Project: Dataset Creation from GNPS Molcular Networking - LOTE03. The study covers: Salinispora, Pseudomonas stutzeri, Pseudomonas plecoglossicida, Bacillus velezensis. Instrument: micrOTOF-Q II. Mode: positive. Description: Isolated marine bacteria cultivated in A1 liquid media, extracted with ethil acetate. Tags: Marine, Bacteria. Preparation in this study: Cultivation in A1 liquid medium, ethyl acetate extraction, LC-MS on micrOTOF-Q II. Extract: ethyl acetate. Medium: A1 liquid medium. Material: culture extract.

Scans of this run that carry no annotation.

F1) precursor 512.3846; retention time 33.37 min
[98.0611, 9560] [110.0522, 2390] [135.1107, 7172] [328.2217, 5434] [349.2643, 7172]
[373.2192, 4346] [427.3484, 1086] [463.8604, 4128] [470.3805, 5649] [478.3892, 7607]
[496.4685, 9999] [497.4301, 5215] [509.3929, 7822] [510.4212, 5869]

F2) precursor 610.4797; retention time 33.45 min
[279.1725, 183] [285.2648, 173] [297.2438, 213] [309.2773, 152] [309.8433, 168]
[310.2895, 178] [311.2920, 9999] [312.2981, 2566] [313.3054, 518] [315.1761, 142]
[327.1926, 310] [339.1164, 183] [356.1456, 142] [357.2478, 147] [387.7351, 208]
[407.3280, 183] [426.3467, 239] [429.4005, 183] [443.3942, 488] [469.2548, 198]
[576.4710, 229] [593.4774, 1595] [594.4498, 198] [595.5058, 345] [596.5089, 259]
[608.4032, 213] [608.6266, 396] [610.4868, 955]

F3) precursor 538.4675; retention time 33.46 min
[127.1647, 1529] [268.1997, 1216] [271.2791, 784] [277.2165, 902] [281.1452, 1451]
[283.2693, 1412] [298.3149, 1177] [300.3624, 1098] [327.2491, 1568] [327.8331, 1020]
[329.3028, 9999] [330.2925, 1647] [357.3717, 1451] [358.0442, 784] [365.1531, 1568]
[382.3604, 1255] [387.3122, 1216] [418.0015, 863] [459.2089, 980] [465.4060, 1255]
[490.3617, 1137] [491.7772, 1294] [520.5388, 1372] [521.4654, 941] [531.2814, 2392]
[536.4131, 2705] [536.6045, 9174] [536.8607, 1294]

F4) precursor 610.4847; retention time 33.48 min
[135.1324, 107] [137.1295, 116] [147.1416, 102] [283.2578, 138] [311.2939, 9999]
[312.0144, 131] [312.2959, 2885] [313.2849, 252] [327.1972, 138] [355.3488, 128]
[371.2397, 199] [397.2555, 107] [415.2641, 111] [443.3695, 167] [487.4091, 133]
[584.8226, 128] [593.4562, 1470] [593.6563, 109] [594.4625, 550] [596.5110, 150]
[604.4000, 104]

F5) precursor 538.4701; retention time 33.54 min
[103.0775, 618] [263.1723, 536] [271.2575, 1415] [285.2881, 1122] [286.3119, 536]
[291.2183, 585] [299.3352, 520] [304.2624, 634] [309.2611, 536] [316.8466, 601]
[327.1894, 1983] [328.3913, 651] [329.3018, 9999] [330.3116, 2032] [331.3438, 683]
[347.3084, 813] [353.1926, 634] [366.3309, 601] [387.3560, 1041] [388.3552, 1073]
[424.3847, 536] [427.0832, 796] [463.3992, 943] [521.4376, 1837] [522.4039, 715]
[523.3818, 732] [536.3388, 683] [536.5388, 2488]

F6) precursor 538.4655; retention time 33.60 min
[89.0509, 893] [103.0703, 1290] [260.2679, 833] [271.2593, 1944] [272.2719, 873]
[284.3174, 893] [285.2584, 2500] [288.2497, 793] [298.3432, 2759] [305.1964, 853]
[305.8236, 853] [327.1964, 1012] [327.3203, 853] [328.1973, 833] [329.3043, 9999]
[330.3077, 3413] [339.2421, 853] [347.2891, 972] [387.3449, 3015] [405.3643, 2221]
[406.3507, 1608] [463.3984, 1548] [480.4582, 933] [521.4324, 5136] [522.4371, 1587]
[523.4438, 1349] [536.5127, 4126] [536.6122, 5000]

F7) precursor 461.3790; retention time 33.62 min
[107.0776, 1074] [117.0675, 2090] [119.0829, 2485] [170.1587, 2541] [193.9341, 1130]
[281.2856, 1808] [299.2366, 2541] [301.0734, 2712] [311.2921, 9999] [315.2754, 2373]
[353.1007, 1130] [363.3937, 1694] [371.3452, 1638] [381.3035, 2147] [387.2456, 2317]
[392.3232, 1638] [399.3121, 1752] [409.3836, 2259] [416.2440, 2203] [417.1371, 1864]
[445.3889, 5029] [445.8051, 1074] [446.3760, 1694] [458.3600, 904] [459.1320, 1638]
[459.2369, 1526] [459.3949, 1694] [461.3852, 7626]

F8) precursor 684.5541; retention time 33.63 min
[285.0106, 790] [289.1271, 623] [291.2220, 1048] [301.2692, 7934] [303.2884, 851]
[309.2308, 729] [313.3146, 669] [318.2779, 775] [331.2391, 987] [359.3182, 2234]
[360.3250, 1018] [364.3594, 684] [389.7707, 775] [407.2824, 1048] [417.3632, 973]
[459.2645, 806] [466.7244, 806] [481.2498, 654] [485.3188, 593] [507.4025, 608]
[524.3352, 684] [580.5145, 608] [638.3858, 593] [666.4966, 1079] [667.5096, 1125]
[669.5355, 897] [682.6274, 1338] [684.5590, 9999]

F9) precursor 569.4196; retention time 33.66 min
[117.0661, 2044] [270.2541, 1600] [271.1413, 1555] [291.2381, 2800] [299.2811, 1777]
[309.2227, 1689] [311.2832, 5200] [312.3067, 2178] [315.2448, 1689] [327.1910, 2221]
[333.1937, 1733] [334.1989, 1644] [337.2588, 1777] [340.2906, 2134] [371.2234, 9999]
[372.2303, 1911] [400.3622, 1600] [407.2770, 2932] [424.3103, 1955] [427.2878, 3022]
[463.4504, 1644] [469.4369, 1689] [482.3427, 2578] [553.4490, 2534] [554.4532, 1733]
[563.4169, 1733] [567.3936, 4177] [567.5538, 4934]

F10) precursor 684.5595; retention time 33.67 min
[101.0511, 1196] [239.9595, 1094] [271.1868, 1043] [285.0049, 1323] [301.2702, 9896]
[302.2570, 1297] [315.2806, 1755] [319.2760, 2391] [337.3127, 1196] [349.2369, 1221]
[359.3028, 3130] [377.3589, 1424] [417.3798, 1680] [423.3143, 1094] [429.0873, 1450]
[435.3752, 1247] [459.7344, 1323] [460.2477, 1374] [475.4029, 1323] [503.2997, 1985]
[543.3752, 2112] [559.3953, 1858] [605.4346, 1119] [667.5178, 2824] [668.5402, 3027]
[669.5142, 1094] [682.4835, 1755] [684.5524, 9999]

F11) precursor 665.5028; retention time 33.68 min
[149.1418, 2597] [273.1908, 3635] [291.2234, 6362] [292.2359, 3310] [312.2888, 3117]
[313.2108, 2922] [325.0607, 2727] [331.2117, 3181] [350.2665, 2597] [367.2680, 6493]
[369.3331, 3571] [373.2355, 2597] [386.3424, 2793] [401.6695, 2727] [407.3074, 2922]
[416.3810, 2986] [447.2964, 2856] [448.3012, 3767] [463.3674, 2986] [465.3540, 3506]
[466.3192, 2986] [503.3282, 2531] [552.3798, 2531] [554.9222, 2986] [562.3986, 3181]
[626.3073, 2597] [662.4614, 5131] [663.4542, 9999]

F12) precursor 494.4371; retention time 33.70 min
[91.0470, 1288] [121.0882, 1119] [123.1072, 1254] [140.8384, 1322] [270.0934, 1017]
[270.3122, 1186] [283.1651, 3762] [285.2940, 2033] [286.2877, 3899] [288.0989, 1186]
[310.1503, 1119] [318.3190, 1220] [328.3192, 1288] [337.2634, 1220] [343.3255, 6777]
[344.3163, 1186] [345.3139, 1627] [361.3298, 1356] [380.8601, 1457] [392.2229, 1186]
[401.3800, 1119] [405.3326, 1017] [449.3498, 1559] [452.2547, 1186] [457.2051, 1084]
[469.3333, 1526] [491.2601, 1559] [492.4398, 9999]

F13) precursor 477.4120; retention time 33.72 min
[109.0916, 2173] [111.1094, 1782] [135.0439, 1217] [281.0938, 1261] [287.1630, 1434]
[290.1713, 1696] [291.2497, 2391] [294.3657, 1043] [297.1952, 1696] [298.2419, 2216]
[307.2195, 2261] [310.8552, 1130] [311.2912, 9999] [312.2660, 1565] [321.2299, 1696]
[336.2714, 1826] [378.3748, 1608] [401.2584, 1174] [402.3494, 1478] [423.4108, 1826]
[441.2818, 1434] [445.3529, 1522] [446.3964, 2131] [447.9114, 1087] [457.4505, 1782]
[458.3919, 1304] [460.3911, 1217] [475.4171, 6433]

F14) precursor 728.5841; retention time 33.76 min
[234.2944, 767] [273.2279, 782] [285.2898, 3098] [291.2228, 1471] [311.2867, 767]
[313.2375, 782] [329.3118, 1315] [351.2192, 845] [363.3104, 782] [373.3224, 814]
[377.8134, 829] [405.2061, 735] [420.3116, 751] [428.2733, 735] [429.2410, 861]
[471.3236, 767] [479.3979, 939] [480.1005, 908] [507.2079, 876] [507.3734, 876]
[519.4130, 1189] [537.4234, 876] [625.4441, 923] [711.5552, 2676] [712.5574, 1283]
[713.5354, 861] [726.5316, 1549] [728.5746, 9999]

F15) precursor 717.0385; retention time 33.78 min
[103.0340, 2825] [105.0692, 3260] [111.0801, 2970] [117.0887, 4275] [262.2047, 3550]
[279.1332, 2754] [291.2230, 6014] [309.2762, 4056] [311.2030, 3115] [341.3478, 4565]
[349.2661, 2970] [370.3557, 2754] [385.2843, 3189] [407.3171, 9999] [427.4392, 2970]
[431.2882, 2899] [451.2480, 3260] [462.3769, 3334] [503.3076, 3695] [510.3742, 3115]
[523.3911, 4056] [545.3511, 4130] [582.4350, 3044] [583.5703, 2825] [698.3407, 2899]
[699.5370, 6810] [700.5100, 4710] [714.5229, 6378]

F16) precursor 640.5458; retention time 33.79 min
[97.0576, 4000] [107.0749, 3334] [117.0753, 3417] [130.1609, 3750] [132.1009, 3250]
[259.2090, 3584] [271.2332, 4000] [309.2516, 3334] [313.2800, 3917] [315.2812, 9999]
[316.3230, 3250] [331.3047, 3334] [368.3279, 3750] [373.3363, 5419] [391.3370, 3750]
[397.3499, 3250] [455.3111, 3250] [499.3820, 3834] [511.4387, 4169] [553.4202, 3584]
[565.4825, 4000] [567.4850, 3250] [604.4095, 3417] [620.5912, 3500] [623.5118, 8914]
[625.5223, 4750] [627.5339, 3500] [638.5615, 9999]

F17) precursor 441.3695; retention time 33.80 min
[98.0124, 676] [119.0780, 659] [135.1096, 356] [137.1249, 712] [163.1087, 534]
[171.1057, 516] [287.2370, 623] [288.3313, 729] [292.1142, 587] [299.0988, 623]
[299.2367, 480] [334.1847, 765] [343.2444, 373] [354.2828, 569] [364.3077, 587]
[366.2718, 480] [379.3384, 373] [395.2509, 480] [397.3145, 551] [398.2336, 712]
[399.2413, 445] [408.2992, 516] [411.3474, 623] [412.2642, 569] [422.2720, 765]
[424.2524, 427] [439.3633, 1566] [441.3756, 9999]

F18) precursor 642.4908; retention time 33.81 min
[125.0827, 2009] [305.1866, 1830] [308.2534, 1830] [315.2745, 2722] [316.2958, 3972]
[339.2303, 2053] [341.1770, 1830] [362.7729, 1875] [373.1556, 1786] [391.3559, 2365]
[395.3670, 1920] [397.2750, 1920] [415.2510, 3169] [421.5006, 1964] [433.3694, 2009]
[451.3545, 2232] [493.3987, 2500] [499.2999, 2590] [549.4319, 1920] [563.3925, 1875]
[563.6387, 2722] [600.4119, 1920] [607.4987, 1786] [623.5289, 3481] [624.5411, 2053]
[627.4784, 4465] [640.5536, 8837] [642.4915, 9999]

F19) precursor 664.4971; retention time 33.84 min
[102.1250, 4939] [109.0901, 6075] [261.2398, 6330] [261.7191, 5190] [283.2448, 7091]
[284.2259, 6585] [291.2516, 8486] [297.1800, 6585] [301.2350, 6836] [307.2593, 4939]
[308.2253, 7722] [319.7789, 5699] [333.2292, 4809] [353.2193, 4809] [371.3430, 5319]
[383.1173, 8486] [407.2830, 7722] [425.3094, 5950] [441.3797, 9999] [463.3400, 5190]
[465.3612, 5825] [481.3848, 5319] [482.3508, 7216] [495.2696, 6456] [523.3989, 5699]
[607.4349, 7976] [627.4656, 5699] [661.4446, 7091]

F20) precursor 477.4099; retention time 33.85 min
[91.0507, 1380] [95.0742, 1448] [105.0732, 1246] [117.9589, 1077] [119.0839, 1010]
[134.0163, 1313] [171.0102, 1010] [267.1536, 1246] [285.2825, 976] [291.2541, 1852]
[299.2300, 1145] [364.3757, 1145] [366.1927, 1279] [367.1876, 1380] [375.2715, 1212]
[393.2709, 1683] [406.3536, 1010] [422.2083, 1010] [434.3644, 1044] [443.2889, 1077]
[450.3062, 1077] [451.9216, 1482] [457.3296, 1178] [459.2695, 1010] [461.2969, 1010]
[471.8597, 976] [475.3838, 8349] [477.4146, 9999]

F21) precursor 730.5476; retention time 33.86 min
[103.0801, 727] [133.0794, 697] [141.1281, 1037] [263.1059, 697] [283.2929, 727]
[285.2736, 5079] [292.2136, 697] [297.2728, 712] [311.3155, 805] [329.2949, 2153]
[369.3687, 820] [371.2615, 697] [373.3527, 913] [414.0181, 712] [437.3256, 805]
[479.3902, 1765] [519.4033, 1238] [537.4176, 1548] [586.6406, 805] [595.4600, 759]
[695.4987, 929] [711.5568, 1888] [711.7082, 836] [712.5453, 1702] [717.4664, 712]
[727.5732, 1052] [728.5849, 9999] [728.8640, 1502]

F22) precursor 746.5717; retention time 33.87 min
[111.1149, 367] [115.0692, 812] [133.0718, 454] [257.1953, 425] [264.2057, 464]
[283.1042, 406] [285.2477, 474] [291.2221, 551] [309.7053, 532] [313.1943, 387]
[337.2917, 377] [389.3997, 387] [403.3506, 1064] [467.3400, 425] [491.2753, 464]
[503.2911, 677] [547.3016, 619] [603.3993, 1257] [617.4337, 1479] [631.5164, 396]
[639.2961, 387] [661.4568, 445] [705.5048, 629] [729.5326, 1209] [730.5543, 938]
[743.5643, 600] [744.5308, 532] [746.5709, 9999]

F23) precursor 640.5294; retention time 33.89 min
[89.0426, 1266] [95.1027, 1203] [251.1756, 1389] [277.2065, 1882] [283.1936, 1357]
[285.2770, 1698] [291.2268, 1389] [309.2353, 1543] [313.3030, 1235] [315.2921, 9999]
[316.2812, 3610] [319.2034, 1573] [325.3220, 1944] [332.2729, 1573] [333.3076, 1728]
[343.3030, 1759] [373.3251, 1728] [415.2475, 1420] [427.3419, 1327] [432.1473, 1173]
[444.3035, 1482] [499.3157, 3117] [508.8054, 1357] [623.5190, 3425] [624.4980, 2346]
[625.4189, 1543] [638.5271, 3796] [638.7671, 1296]

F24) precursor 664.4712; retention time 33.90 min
[109.1060, 2296] [115.0992, 2296] [117.0856, 5455] [251.0368, 2345] [291.2259, 3213]
[311.2845, 2193] [313.2377, 3110] [327.0753, 7851] [327.7545, 2040] [347.1887, 2296]
[370.3796, 2040] [371.2528, 2040] [383.1443, 9999] [384.1390, 2345] [407.2915, 2040]
[408.2712, 2500] [425.2201, 3009] [439.2034, 6477] [440.2096, 4334] [441.1869, 2244]
[465.3214, 3314] [495.2673, 2601] [551.3179, 2856] [607.4106, 6017] [608.3704, 2448]
[631.6607, 2193] [661.4962, 2753] [662.4518, 2957]

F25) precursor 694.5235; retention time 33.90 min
[99.0424, 3054] [103.0423, 2749] [115.0717, 3054] [117.0901, 7480] [291.2176, 9999]
[296.0555, 2900] [298.7413, 3664] [299.2493, 3054] [306.2601, 4504] [307.2553, 5112]
[309.2261, 3894] [311.2925, 5419] [325.2003, 3969] [335.7476, 2976] [347.2596, 2900]
[349.2601, 3130] [351.2852, 2824] [388.2699, 3130] [408.3016, 5727] [415.2385, 3435]
[418.1987, 3435] [424.3142, 3130] [523.3792, 3130] [558.4761, 3054] [612.5130, 3589]
[691.4633, 3510] [692.5193, 6030] [694.5318, 5039]

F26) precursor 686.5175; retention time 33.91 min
[113.1254, 641] [115.0661, 615] [272.2445, 691] [285.2733, 2198] [311.1611, 653]
[315.2784, 754] [329.3065, 3506] [330.3030, 754] [331.2979, 540] [355.1999, 515]
[379.2795, 641] [381.2198, 528] [426.3972, 641] [430.3098, 615] [449.3589, 741]
[455.3470, 578] [475.3958, 1105] [526.4329, 528] [544.3762, 716] [572.9627, 615]
[625.4962, 615] [627.1038, 879] [667.5159, 1797] [667.6379, 704] [668.5260, 892]
[671.4817, 754] [684.5555, 5312] [686.5175, 9999]

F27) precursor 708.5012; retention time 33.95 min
[279.2135, 431] [327.0814, 394] [345.2501, 450] [363.1862, 572] [383.1395, 2614]
[384.1449, 1106] [400.3326, 478] [418.2065, 431] [439.1982, 6830] [440.2112, 1725]
[495.2621, 4621] [496.2723, 2905] [545.4185, 572] [551.3294, 759] [607.3851, 2033]
[607.5517, 459] [608.3889, 1209] [631.6623, 412] [641.6426, 422] [649.4792, 403]
[663.4501, 9999] [664.4650, 5668] [664.6780, 647] [665.4476, 1218] [666.4537, 431]
[705.4836, 440] [706.5018, 1256] [708.5029, 4846]

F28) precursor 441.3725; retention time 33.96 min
[90.9609, 230] [95.0949, 406] [102.0337, 460] [105.0637, 555] [109.1129, 189]
[134.1034, 244] [135.1793, 230] [240.8194, 257] [253.1571, 460] [286.2872, 541]
[313.2308, 338] [330.2387, 528] [340.2827, 298] [347.1300, 392] [360.1922, 582]
[363.2752, 487] [366.3631, 379] [374.4034, 433] [387.2618, 433] [394.2937, 406]
[395.3093, 284] [410.2128, 528] [422.3617, 501] [423.3340, 257] [425.3246, 433]
[439.3837, 1990] [439.8240, 203] [441.3680, 9999]

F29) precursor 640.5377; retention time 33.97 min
[115.0693, 1389] [117.0844, 1491] [233.1593, 1626] [275.2520, 1389] [285.2781, 3119]
[297.2745, 1864] [311.2801, 3051] [312.2884, 1864] [315.2896, 9999] [316.2884, 3930]
[317.2648, 1288] [329.3148, 1288] [333.2995, 2712] [334.3101, 1288] [339.3134, 2712]
[349.2599, 1457] [373.3247, 3898] [408.3126, 1356] [431.3708, 3017] [438.3679, 1626]
[443.3373, 1491] [500.3553, 1830] [507.4163, 1457] [558.3849, 1457] [622.4797, 2135]
[623.5299, 5151] [624.5146, 6575] [638.5654, 2101]

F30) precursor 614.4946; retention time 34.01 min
[96.0358, 1069] [277.2044, 1972] [291.2264, 2466] [315.2935, 1999] [327.1892, 1096]
[329.1895, 1424] [335.1540, 1069] [335.2510, 1506] [359.2009, 5068] [360.1912, 1891]
[373.2460, 1123] [415.2744, 4631] [416.2366, 1452] [422.3482, 1343] [442.3426, 1041]
[456.2185, 1205] [471.3255, 9999] [472.3401, 1534] [473.3207, 1069] [485.0611, 1096]
[485.3540, 7011] [486.3604, 1671] [504.8647, 1205] [541.4650, 1123] [595.4859, 1123]
[597.4546, 4711] [612.5293, 3615] [614.4997, 6410]

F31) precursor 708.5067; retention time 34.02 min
[117.0930, 205] [307.1259, 291] [327.0763, 922] [329.1128, 178] [363.1407, 248]
[383.1404, 3012] [384.1608, 821] [385.1554, 298] [439.2060, 5624] [440.2086, 1313]
[441.2104, 446] [493.5070, 194] [495.2602, 4477] [496.2684, 2220] [497.2911, 217]
[551.3060, 593] [552.3455, 178] [607.3853, 2178] [608.3979, 787] [637.3857, 174]
[662.9222, 171] [663.4516, 9999] [664.4602, 5019] [665.4626, 1236] [665.6921, 333]
[692.5037, 171] [706.4822, 345] [708.5062, 4340]

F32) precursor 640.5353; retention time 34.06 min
[97.0989, 1087] [119.0602, 1135] [133.0905, 1063] [285.2732, 2585] [286.2635, 2004]
[297.1988, 1305] [315.2836, 9999] [316.2968, 2561] [317.2839, 1183] [329.2909, 1111]
[330.2999, 1401] [339.3274, 3745] [340.3428, 1739] [373.3311, 3044] [391.3318, 1401]
[407.3002, 1135] [411.3662, 1063] [424.3288, 1208] [431.3704, 3164] [459.2556, 1183]
[471.3250, 1208] [517.3860, 1183] [621.4789, 1328] [623.5145, 3720] [624.5045, 2149]
[624.6959, 2053] [637.4124, 1715] [638.5676, 1111]

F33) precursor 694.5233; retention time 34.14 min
[115.0784, 3034] [119.0736, 2438] [282.7313, 2837] [291.2206, 8110] [309.2667, 2438]
[310.2762, 2737] [315.3298, 2387] [322.6975, 2387] [327.2569, 2588] [349.2595, 9999]
[350.2477, 3532] [357.9079, 2934] [369.3912, 2785] [407.3010, 6664] [415.8099, 2438]
[429.2787, 2636] [436.8245, 2785] [440.2341, 3432] [465.3459, 7363] [482.3524, 4626]
[545.3643, 2387] [587.3108, 2438] [661.4531, 3332] [663.4405, 2737] [664.4911, 4924]
[675.5310, 3083] [677.4849, 4079] [679.4330, 3332]

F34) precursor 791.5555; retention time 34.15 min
[101.0690, 4636] [111.1215, 3182] [130.1548, 7272] [133.0793, 3272] [269.2198, 3091]
[270.1923, 4727] [309.3120, 3909] [326.2220, 3272] [341.3276, 9999] [344.2090, 3454]
[350.7590, 4181] [369.3496, 4454] [371.1897, 3000] [371.3100, 3727] [383.1716, 5454]
[432.2964, 4000] [466.3132, 3363] [495.2679, 6090] [513.3622, 7454] [520.4330, 3272]
[536.2716, 3727] [542.3706, 4181] [661.4276, 4181] [663.4875, 4545] [667.5663, 3272]
[693.5624, 3182] [769.4522, 3545] [785.5656, 3182]

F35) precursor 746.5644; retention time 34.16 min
[91.0490, 399] [95.0774, 408] [104.0510, 380] [121.0627, 676] [283.2654, 399]
[291.2106, 602] [312.3346, 408] [321.2328, 445] [337.2402, 371] [343.3166, 389]
[354.7411, 528] [369.3864, 417] [401.3430, 584] [403.3418, 482] [436.7486, 445]
[471.2665, 380] [495.2631, 389] [542.3867, 547] [603.4075, 1946] [604.4053, 945]
[617.4638, 1186] [640.5335, 482] [729.5502, 1992] [730.5165, 1501] [735.5096, 454]
[743.5519, 621] [744.5850, 713] [746.5665, 9999]

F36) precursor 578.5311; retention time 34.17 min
[109.1357, 2253] [279.7966, 2081] [282.2863, 1907] [283.2542, 2657] [291.2072, 2023]
[296.2958, 1329] [310.3128, 2081] [311.3197, 7164] [362.2516, 1849] [368.3537, 2023]
[369.3661, 9999] [370.3662, 2889] [379.2410, 2831] [401.3209, 2137] [412.2873, 1445]
[436.2914, 1560] [444.3409, 1618] [454.4216, 2081] [533.4836, 1560] [547.4404, 1849]
[561.3654, 2485] [561.5115, 6703] [561.7883, 1387] [562.5188, 5257] [564.3881, 1907]
[565.6567, 2195] [576.4445, 6065] [576.5625, 6297]

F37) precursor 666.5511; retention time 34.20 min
[145.1207, 9999] [146.1325, 1672] [233.8655, 1637] [284.1606, 1200] [289.2370, 6801]
[290.2454, 1382] [325.3106, 1600] [328.7786, 1127] [329.0763, 1490] [361.3146, 1600]
[362.2838, 1564] [367.3820, 1455] [383.1516, 1273] [384.1483, 1745] [434.3865, 1345]
[439.2093, 1672] [496.2968, 2109] [506.3898, 1345] [577.3811, 1308] [599.4552, 1382]
[608.4045, 2254] [617.5468, 1490] [647.6237, 1490] [649.5212, 2583] [650.5254, 1637]
[651.5051, 2400] [663.4824, 1564] [664.4995, 3164]

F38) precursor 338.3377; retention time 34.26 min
[95.0797, 453] [98.0519, 486] [100.0688, 464] [107.0763, 497] [109.1127, 475]
[111.0767, 691] [125.1187, 399] [128.1100, 561] [153.1218, 335] [164.9713, 324]
[232.0153, 119] [265.2601, 421] [266.7868, 324] [276.2755, 497] [277.3279, 259]
[280.9656, 216] [282.2802, 1091] [283.2779, 464] [303.0236, 227] [303.1847, 302]
[303.3045, 2517] [304.3170, 615] [320.9461, 130] [321.3140, 1285] [321.7386, 292]
[322.3380, 486] [336.8241, 173] [338.3359, 9999]

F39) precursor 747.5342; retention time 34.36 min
[95.0830, 3581] [113.0521, 3209] [133.0877, 9027] [296.6952, 3284] [327.2134, 3581]
[330.7053, 3059] [336.3289, 4106] [353.2247, 5300] [355.2362, 3284] [355.7715, 3209]
[356.2752, 4849] [382.8318, 3434] [385.3566, 5896] [465.3402, 3134] [467.2671, 3284]
[502.8207, 3581] [503.3086, 3059] [512.4033, 3581] [603.4002, 5521] [617.4114, 6790]
[617.5807, 3209] [618.4517, 3434] [674.5005, 3506] [707.4273, 4178] [729.5472, 5596]
[730.5582, 9999] [731.5271, 3284] [739.9670, 3134]

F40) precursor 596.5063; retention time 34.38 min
[86.8695, 1776] [107.0882, 1776] [111.1020, 1625] [159.9458, 1726] [211.0772, 2132]
[272.2479, 2081] [281.2577, 1625] [285.2675, 4365] [287.2689, 2488] [313.1520, 1980]
[313.2755, 2132] [315.2858, 2284] [316.1728, 1675] [324.8142, 2182] [329.1447, 1827]
[329.3114, 9999] [330.3116, 3706] [331.3181, 1827] [354.1384, 2741] [447.3517, 1827]
[534.3055, 1878] [540.4215, 1726] [540.5612, 1878] [575.5032, 1827] [579.4684, 9643]
[580.4774, 2335] [593.5681, 2488] [594.5336, 1980]

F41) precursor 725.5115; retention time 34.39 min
[295.6920, 2743] [297.3029, 1651] [317.6913, 2487] [341.3455, 5906] [342.7902, 2231]
[353.2164, 7020] [362.2143, 2092] [385.3734, 2743] [387.2626, 2231] [397.2620, 1790]
[473.3360, 1487] [485.3049, 2046] [491.4313, 2023] [527.3773, 4278] [528.4083, 1720]
[529.3997, 1976] [534.9249, 1511] [545.4131, 6023] [563.4245, 9999] [564.4164, 3558]
[565.4286, 1581] [590.8564, 1487] [605.5074, 1836] [649.5498, 1487] [685.4199, 1604]
[717.0093, 2860] [722.5727, 1696] [723.4819, 4371]

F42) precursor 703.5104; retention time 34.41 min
[133.0868, 6950] [265.1553, 4685] [310.1793, 3521] [333.7672, 4059] [339.2877, 3521]
[341.3438, 8983] [342.3363, 5609] [353.2324, 3193] [355.2134, 3970] [355.7881, 6298]
[356.3014, 3432] [385.3653, 8386] [386.3668, 3580] [397.2404, 4088] [447.2608, 3849]
[448.2544, 4773] [485.2933, 2775] [540.4499, 2805] [559.3831, 9252] [560.3633, 4655]
[573.4076, 9874] [574.4004, 3132] [579.4923, 5252] [663.4374, 3878] [685.5215, 9999]
[686.5440, 5252] [696.4337, 3731] [701.5359, 3164]

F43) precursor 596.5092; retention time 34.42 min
[101.0558, 681] [102.1265, 681] [115.0809, 880] [133.0809, 731] [265.1270, 631]
[271.2784, 1047] [285.2896, 814] [286.3474, 714] [329.3077, 9999] [330.3122, 1760]
[345.2837, 631] [347.3259, 930] [348.3290, 864] [367.2862, 631] [384.3452, 665]
[387.3218, 1113] [390.2595, 681] [393.3551, 665] [419.3723, 897] [441.3028, 1080]
[445.3753, 880] [521.4495, 914] [563.7424, 665] [579.4898, 3755] [580.4724, 3986]
[581.4841, 648] [593.5663, 764] [594.6118, 1578]

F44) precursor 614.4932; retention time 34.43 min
[91.0454, 574] [117.0858, 587] [271.1418, 823] [289.2419, 640] [291.2332, 652]
[321.2332, 1162] [359.2076, 6318] [360.2141, 1775] [361.2037, 627] [371.2473, 601]
[415.2528, 3498] [416.2556, 705] [441.3307, 548] [447.3718, 666] [471.3314, 9999]
[472.3337, 3589] [473.3313, 640] [482.3566, 509] [485.3369, 7035] [485.4967, 718]
[486.3422, 2768] [578.4720, 561] [595.4748, 483] [596.4692, 757] [597.4630, 2820]
[598.4486, 809] [611.4914, 848] [612.5363, 992]

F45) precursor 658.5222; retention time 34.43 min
[121.0543, 986] [262.7043, 926] [274.1468, 805] [291.2282, 1227] [298.2367, 885]
[315.1991, 865] [342.3185, 1630] [381.3050, 845] [399.0600, 1067] [403.2411, 4486]
[404.3103, 1026] [415.2425, 1328] [419.2100, 1047] [427.3071, 1308] [459.2830, 3702]
[508.9551, 825] [515.3618, 9999] [516.3560, 4728] [529.3702, 7604] [530.3799, 2193]
[530.5306, 1529] [637.4683, 966] [641.5045, 6258] [641.6924, 865] [642.4872, 3279]
[643.5271, 1308] [655.4678, 885] [656.5293, 2676]

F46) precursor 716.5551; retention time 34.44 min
[121.0646, 901] [284.1357, 455] [291.2307, 768] [306.1430, 491] [309.1966, 428]
[311.3208, 509] [319.7673, 545] [341.3397, 973] [349.3634, 830] [372.2540, 643]
[377.2417, 455] [407.3185, 562] [417.3751, 438] [432.7978, 455] [529.4095, 428]
[556.3835, 438] [573.3846, 1750] [574.4309, 1732] [587.4164, 428] [590.7748, 438]
[659.5131, 428] [660.4286, 500] [699.5843, 1071] [700.5469, 955] [701.5563, 661]
[713.9885, 473] [714.5764, 1473] [716.5635, 9999]

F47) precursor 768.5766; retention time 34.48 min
[58.9956, 286] [117.0867, 989] [121.0745, 365] [259.1393, 391] [280.6875, 304]
[291.2187, 304] [309.3784, 295] [341.3410, 790] [349.2643, 365] [353.2109, 434]
[370.3614, 365] [374.3260, 321] [379.3181, 304] [383.2739, 512] [386.1752, 347]
[395.2212, 365] [420.2166, 356] [437.3317, 382] [492.4147, 295] [493.3695, 347]
[509.3587, 321] [510.2633, 304] [714.5464, 373] [749.6755, 304] [753.3983, 312]
[765.5407, 833] [766.5271, 1016] [768.5735, 9999]

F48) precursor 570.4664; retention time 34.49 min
[91.0557, 913] [97.0621, 506] [107.0489, 590] [109.0569, 759] [121.0567, 1011]
[122.0749, 506] [277.2058, 702] [308.1769, 618] [315.1748, 9999] [316.1744, 1349]
[361.2939, 745] [371.2266, 2500] [372.2297, 1362] [384.2211, 604] [409.2884, 506]
[427.3121, 4480] [428.2955, 1545] [441.1947, 506] [441.3186, 5366] [442.3742, 829]
[498.0178, 646] [551.4221, 829] [553.4476, 1152] [554.4327, 787] [555.4861, 576]
[567.5646, 660] [568.4779, 1349] [568.5882, 1025]

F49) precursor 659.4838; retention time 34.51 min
[291.2226, 1027] [295.6778, 1012] [309.2012, 1217] [321.2344, 1173] [341.3440, 4342]
[353.2039, 1481] [385.3684, 2097] [397.2299, 1247] [403.2271, 5220] [404.2662, 1203]
[405.2765, 909] [415.2476, 1335] [421.2314, 1071] [441.2580, 1774] [459.2809, 2200]
[471.3616, 997] [507.4213, 836] [515.3574, 7260] [516.3582, 2624] [529.3647, 9999]
[530.3839, 3374] [531.4012, 1071] [569.2933, 851] [638.5676, 880] [640.5276, 865]
[641.4924, 6733] [642.4839, 2523] [657.5245, 1335]

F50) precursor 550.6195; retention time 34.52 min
[120.0381, 97] [121.0539, 91] [261.1125, 64] [283.3092, 133] [284.2878, 87]
[296.3366, 158] [297.9800, 75] [298.3446, 1269] [299.0554, 65] [299.3449, 465]
[333.7529, 63] [341.3399, 371] [342.3513, 100] [343.3118, 83] [383.2033, 72]
[399.3961, 78] [400.3813, 68] [490.5580, 57] [513.3879, 72] [530.3936, 333]
[531.3997, 586] [533.4854, 120] [547.4410, 189] [547.8497, 72] [547.9669, 74]
[548.4349, 1532] [548.7042, 95] [550.6239, 9999]

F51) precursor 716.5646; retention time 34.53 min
[89.0432, 353] [116.0662, 451] [133.0883, 820] [148.0849, 391] [291.2201, 1165]
[295.2032, 428] [295.7785, 466] [310.2613, 444] [325.3046, 421] [327.3234, 556]
[331.2748, 376] [355.1883, 624] [367.2396, 677] [369.3661, 413] [417.3549, 639]
[418.3701, 444] [447.2758, 872] [536.5595, 376] [556.4328, 489] [573.3992, 4685]
[574.4009, 1797] [657.4900, 421] [672.4888, 353] [699.5419, 6035] [700.5406, 2571]
[701.5422, 549] [714.5512, 1196] [716.5679, 9999]
